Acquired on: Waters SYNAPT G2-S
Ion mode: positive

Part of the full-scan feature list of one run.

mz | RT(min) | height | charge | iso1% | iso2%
732.440 | 14.09 | 2.4e2 | - | - | -
899.689 | 14.09 | 2.4e2 | - | - | -
633.518 | 14.09 | 2.3e2 | - | - | -
591.507 | 14.10 | 5.2e2 | - | - | -
702.541 | 14.10 | 5.1e2 | - | - | -
925.677 | 14.10 | 4.7e2 | - | - | -
626.378 | 14.10 | 3.6e2 | - | - | -
971.674 | 14.10 | 3.6e2 | - | - | -
760.580 | 14.10 | 3.2e2 | - | - | -
661.473 | 14.10 | 3.0e2 | - | - | -
873.640 | 14.10 | 2.7e2 | - | - | -
841.613 | 14.10 | 2.5e2 | - | - | -
617.524 | 14.10 | 4.8e2 | - | - | -
519.416 | 14.10 | 4.7e2 | - | - | -
855.595 | 14.10 | 2.9e2 | - | - | -
941.664 | 14.10 | 2.8e2 | - | - | -
570.474 | 14.10 | 2.7e2 | - | - | -
313.296 | 14.11 | 5.2e2 | - | - | -
170.153 | 14.11 | 5.0e2 | - | - | -
383.330 | 14.11 | 3.3e2 | - | - | -
967.716 | 14.11 | 2.8e2 | - | - | -
897.667 | 14.11 | 2.7e2 | - | - | -
134.092 | 14.11 | 2.3e2 | - | - | -
956.714 | 14.11 | 4.3e2 | - | - | -
869.721 | 14.11 | 4.2e2 | - | - | -
911.707 | 14.11 | 4.0e2 | - | - | -
751.436 | 14.11 | 3.6e2 | - | - | -
881.682 | 14.11 | 3.3e2 | - | - | -
827.647 | 14.11 | 3.3e2 | - | - | -
505.403 | 14.11 | 3.2e2 | - | - | -
640.595 | 14.11 | 3.0e2 | - | - | -
904.755 | 14.11 | 2.8e2 | - | - | -
843.633 | 14.11 | 2.5e2 | - | - | -
133.110 | 14.11 | 2.5e2 | - | - | -
948.716 | 14.11 | 2.5e2 | - | - | -
902.713 | 14.11 | 2.4e2 | - | - | -
333.357 | 14.12 | 4.7e2 | - | - | -
957.668 | 14.12 | 4.1e2 | - | - | -
785.576 | 14.12 | 3.9e2 | - | - | -
788.582 | 14.12 | 3.2e2 | - | - | -
1145.782 | 14.12 | 3.1e2 | - | - | -
940.684 | 14.12 | 2.6e2 | - | - | -
903.714 | 14.12 | 2.5e2 | - | - | -
281.269 | 14.12 | 2.4e2 | - | - | -
805.572 | 14.12 | 2.4e2 | - | - | -
1131.775 | 14.12 | 5.3e2 | - | - | -
579.545 | 14.12 | 4.7e2 | - | - | -
808.672 | 14.12 | 4.3e2 | - | - | -
337.257 | 14.12 | 3.5e2 | - | - | -
959.675 | 14.12 | 3.5e2 | - | - | -
933.707 | 14.12 | 3.4e2 | - | - | -
705.508 | 14.12 | 3.2e2 | - | - | -
764.643 | 14.12 | 2.8e2 | - | - | -
377.347 | 14.12 | 2.6e2 | - | - | -
656.539 | 14.12 | 2.6e2 | - | - | -
355.248 | 14.12 | 2.3e2 | - | - | -
952.706 | 14.12 | 2.3e2 | - | - | -
491.388 | 14.13 | 4.3e2 | - | - | -
945.714 | 14.13 | 4.2e2 | - | - | -
393.316 | 14.13 | 4.0e2 | - | - | -
1157.789 | 14.13 | 3.9e2 | - | - | -
421.363 | 14.13 | 3.6e2 | - | - | -
799.624 | 14.13 | 3.2e2 | - | - | -
419.333 | 14.13 | 3.0e2 | - | - | -
882.680 | 14.13 | 2.8e2 | - | - | -
993.714 | 14.13 | 2.7e2 | - | - | -
537.501 | 14.13 | 2.3e2 | - | - | -
935.725 | 14.13 | 5.2e2 | - | - | -
769.911 | 14.13 | 4.6e2 | - | - | -
604.548 | 14.13 | 4.0e2 | - | - | -
955.689 | 14.13 | 3.5e2 | - | - | -
599.512 | 14.13 | 3.3e2 | - | - | -
549.427 | 14.13 | 2.8e2 | - | - | -
743.583 | 14.13 | 2.8e2 | - | - | -
813.624 | 14.13 | 2.7e2 | - | - | -
841.582 | 14.13 | 2.2e2 | - | - | -
430.407 | 14.13 | 5.4e2 | - | - | -
737.948 | 14.13 | 5.4e2 | - | - | -
747.921 | 14.13 | 4.7e2 | - | - | -
632.580 | 14.13 | 4.5e2 | - | - | -
783.573 | 14.13 | 4.3e2 | - | - | -
579.538 | 14.13 | 3.6e2 | - | - | -
950.709 | 14.13 | 3.4e2 | - | - | -
616.512 | 14.13 | 3.0e2 | - | - | -
612.618 | 14.13 | 2.7e2 | - | - | -
787.601 | 14.14 | 5.1e2 | - | - | -
474.420 | 14.14 | 5.1e2 | - | - | -
780.669 | 14.14 | 4.9e2 | 1 | 46 | -
942.685 | 14.14 | 4.6e2 | - | - | -
744.946 | 14.14 | 3.7e2 | - | - | -
859.591 | 14.14 | 3.0e2 | - | - | -
256.287 | 14.14 | 5.3e2 | - | - | -
970.717 | 14.14 | 4.0e2 | - | - | -
519.421 | 14.14 | 3.7e2 | - | - | -
277.238 | 14.14 | 3.6e2 | - | - | -
468.391 | 14.14 | 3.4e2 | - | - | -
957.689 | 14.14 | 2.8e2 | - | - | -
810.606 | 14.14 | 2.7e2 | - | - | -
983.695 | 14.14 | 2.6e2 | - | - | -
729.565 | 14.14 | 2.4e2 | - | - | -
